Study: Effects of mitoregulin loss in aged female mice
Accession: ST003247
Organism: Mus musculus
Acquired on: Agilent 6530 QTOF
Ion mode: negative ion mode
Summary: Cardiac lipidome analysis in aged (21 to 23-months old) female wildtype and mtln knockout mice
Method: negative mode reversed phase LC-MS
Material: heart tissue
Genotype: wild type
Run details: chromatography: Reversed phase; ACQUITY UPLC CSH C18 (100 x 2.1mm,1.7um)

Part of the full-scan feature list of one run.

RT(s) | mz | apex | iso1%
44 | 197.8 | 5.7e3 | -
44 | 195.8 | 4.2e3 | -
44 | 199.8 | 2.6e3 | -
44 | 160.8 | 1.0e3 | -
44 | 162.8 | 9.8e2 | -
44 | 330.0 | 5.8e2 | -
46 | 228.1 | 2.2e3 | -
46 | 302.1 | 1.9e3 | -
46 | 304.1 | 8.0e2 | -
46 | 215.0 | 7.0e2 | -
46 | 113.0 | 1.9e4 | -
46 | 380.1 | 2.4e3 | -
46 | 355.1 | 7.1e2 | -
46 | 277.1 | 6.8e2 | -
46 | 243.1 | 6.5e2 | -
46 | 391.1 | 6.1e2 | -
47 | 124.0 | 2.8e4 | 3
48 | 130.1 | 6.5e3 | -
48 | 312.1 | 3.9e3 | 14
48 | 134.0 | 2.2e3 | 13
48 | 211.0 | 1.8e3 | -
48 | 198.0 | 1.4e3 | -
48 | 192.0 | 1.0e3 | -
48 | 214.0 | 8.6e2 | -
48 | 267.1 | 5.4e2 | -
49 | 356.1 | 3.7e3 | 16
49 | 145.1 | 3.7e3 | 11
49 | 129.0 | 1.5e3 | -
49 | 213.0 | 1.1e3 | -
49 | 263.0 | 8.0e2 | -
49 | 269.1 | 7.7e2 | -
49 | 266.1 | 7.0e2 | -
49 | 205.0 | 6.5e2 | -
49 | 386.1 | 6.5e2 | -
49 | 206.1 | 6.4e2 | -
49 | 219.0 | 6.2e2 | -
49 | 129.0 | 5.8e2 | -
49 | 169.0 | 2.0e3 | -
49 | 342.1 | 1.0e3 | -
50 | 346.2 | 1.9e3 | 22
50 | 201.0 | 8.6e2 | -
51 | 218.1 | 6.9e2 | -
52 | 131.1 | 6.9e2 | -
54 | 163.0 | 2.8e3 | -
54 | 325.1 | 1.4e3 | 26
54 | 343.1 | 8.9e2 | -
54 | 219.1 | 6.0e2 | -
55 | 243.2 | 1.0e3 | -
55 | 179.0 | 8.8e2 | -
61 | 203.1 | 7.1e3 | 15
68 | 339.1 | 1.7e3 | 26
68 | 379.1 | 1.1e3 | -
68 | 173.1 | 5.8e2 | -
68 | 242.2 | 9.8e3 | 16
68 | 297.1 | 5.6e3 | 20
68 | 270.2 | 8.3e2 | -
68 | 351.1 | 7.7e2 | -
70 | 187.1 | 5.6e2 | -
71 | 309.2 | 2.2e3 | 24
71 | 261.1 | 8.2e2 | -
71 | 211.1 | 5.6e2 | -
72 | 449.2 | 7.2e3 | 25
72 | 293.2 | 3.3e3 | -
72 | 451.2 | 2.7e3 | 26
73 | 365.1 | 2.5e3 | 26
73 | 267.2 | 6.8e2 | -
73 | 459.2 | 3.4e4 | 24
73 | 475.2 | 1.2e3 | 30
74 | 377.3 | 6.4e2 | -
75 | 235.2 | 1.2e3 | -
75 | 294.2 | 7.0e2 | -
75 | 239.1 | 6.0e2 | -
76 | 265.1 | 2.0e3 | 17
76 | 295.2 | 9.0e2 | -
76 | 297.1 | 1.8e3 | 20
77 | 213.1 | 9.4e2 | -
77 | 431.2 | 5.8e2 | -
86 | 293.1 | 4.2e3 | 20
86 | 225.2 | 5.6e2 | -
87 | 239.2 | 1.4e3 | -
88 | 311.2 | 2.9e3 | 23
89 | 549.3 | 7.8e2 | -
97 | 316.7 | 8.5e2 | -
98 | 126.9 | 8.3e3 | -
99 | 501.1 | 1.1e3 | 35
100 | 481.4 | 1.2e3 | 27
101 | 563.3 | 5.0e3 | 30
103 | 498.4 | 7.6e2 | 39
104 | 303.2 | 9.1e2 | -
104 | 241.2 | 6.6e2 | -
105 | 325.2 | 1.1e3 | -
108 | 612.3 | 3.7e3 | 33
108 | 271.2 | 7.1e2 | -
110 | 524.3 | 1.9e3 | 32
113 | 589.3 | 7.5e2 | -
115 | 253.2 | 1.0e3 | -
116 | 588.3 | 2.4e3 | -
117 | 442.3 | 6.1e2 | -
118 | 486.3 | 7.1e2 | -
120 | 564.3 | 6.0e3 | 28
